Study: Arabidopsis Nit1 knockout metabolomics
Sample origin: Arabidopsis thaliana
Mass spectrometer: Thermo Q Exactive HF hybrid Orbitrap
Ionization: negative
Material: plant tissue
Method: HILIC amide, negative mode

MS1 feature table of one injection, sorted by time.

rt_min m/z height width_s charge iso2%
6.61 71.013 1.4e6 3 - -
6.61 85.028 1.2e6 2 - -
6.61 215.032 1.1e6 4 - -
6.61 183.015 1.1e6 2 - -
6.61 471.151 1.0e6 2 1 -
6.61 185.031 9.6e5 2 - -
6.61 96.968 8.5e5 4 - -
6.61 147.029 7.6e5 5 - -
6.61 219.014 7.0e5 4 - -
6.61 135.894 6.4e5 8 - -
6.61 87.007 6.4e5 5 - -
6.61 158.846 6.1e5 7 - -
6.61 236.929 5.0e5 2 - -
6.61 83.013 4.8e5 6 - -
6.61 154.849 4.5e5 5 - -
6.61 252.074 4.4e5 2 - -
6.61 179.038 4.4e5 5 - -
6.61 325.093 4.3e5 2 - -
6.61 156.846 4.1e5 4 - -
6.61 165.040 4.1e5 6 - -
6.61 194.905 4.1e5 2 - -
6.61 89.023 3.9e5 20 - -
6.61 181.017 3.8e5 6 - -
6.61 477.260 3.5e5 2 - -
6.61 130.888 3.4e5 4 - -
6.61 172.061 3.3e5 9 - -
6.61 235.028 3.2e5 4 - -
6.61 607.168 3.0e5 2 - -
6.61 441.284 3.0e5 1 - -
6.61 192.023 2.9e5 2 - -
6.61 562.134 2.8e5 2 - -
6.61 189.051 2.7e5 2 - -
6.61 174.946 2.7e5 4 - -
6.61 159.844 2.6e5 4 - -
6.61 132.899 2.6e5 8 - -
6.61 526.157 2.6e5 2 - -
6.61 185.022 2.6e5 5 - -
6.61 162.048 2.5e5 2 - -
6.61 103.002 2.5e5 5 - -
6.61 227.013 2.4e5 5 - -
6.61 220.028 9.6e5 3 - -
6.61 213.052 5.1e5 2 - -
6.63 373.081 8.0e5 3 1 -
6.63 80.974 7.7e5 4 - -
6.63 139.998 3.9e5 3 - -
6.63 82.971 3.4e5 3 - -
6.63 132.922 2.6e5 4 - -
6.64 191.034 2.7e6 2 1 -
6.64 70.945 8.0e5 4 - -
6.64 72.942 6.6e5 4 - -
6.64 163.024 5.5e5 4 - -
6.64 475.065 4.8e5 2 - -
6.64 362.065 3.6e5 2 - -
6.64 478.154 2.8e5 2 - -
6.64 514.131 2.8e5 2 - -
6.64 375.069 2.7e5 4 - -
6.64 217.029 2.7e5 5 - -
6.64 92.927 2.5e6 4 - -
6.64 385.042 4.3e5 3 - -
6.64 731.197 3.2e5 2 - -
6.64 233.096 2.7e5 2 - -
6.65 208.934 1.5e6 3 - -
6.65 210.931 1.1e6 3 - -
6.65 353.172 7.8e5 3 - -
6.65 190.035 7.7e5 3 - -
6.65 551.178 4.3e5 2 - -
6.65 274.084 3.5e5 2 - -
6.65 349.187 3.4e5 2 - -
6.65 389.124 3.1e5 3 - -
6.65 229.156 2.4e5 3 - -
6.66 129.018 3.6e6 3 - -
6.66 191.019 3.6e6 7 - -
6.66 164.835 3.0e6 7 - -
6.66 89.023 2.1e6 3 - -
6.66 94.924 2.1e6 2 - -
6.66 223.097 2.0e6 3 1 -
6.66 775.188 1.9e6 2 - -
6.66 158.045 1.7e6 9 1 -
6.66 71.013 1.6e6 3 - -
6.66 259.082 1.4e6 2 - -
6.66 204.030 1.4e6 2 1 -
6.66 182.031 1.3e6 5 1 -
6.66 317.101 1.3e6 2 - -
6.66 85.028 1.2e6 3 - -
6.66 175.024 1.1e6 6 - -
6.66 214.996 1.1e6 4 - -
6.66 179.107 9.4e5 3 - -
6.66 108.901 8.4e5 5 - -
6.66 132.044 8.3e5 2 - -
6.66 289.130 8.2e5 2 - -
6.66 176.074 7.5e5 2 - -
6.66 120.011 7.5e5 2 - -
6.66 110.898 6.9e5 3 - -
6.66 277.123 6.9e5 2 - -
6.66 183.029 6.7e5 2 - -
6.66 172.007 6.6e5 2 - -
6.66 354.156 6.6e5 2 - -
6.66 777.187 6.5e5 2 - -
6.66 535.146 6.2e5 3 1 -
6.66 239.067 6.2e5 2 - -
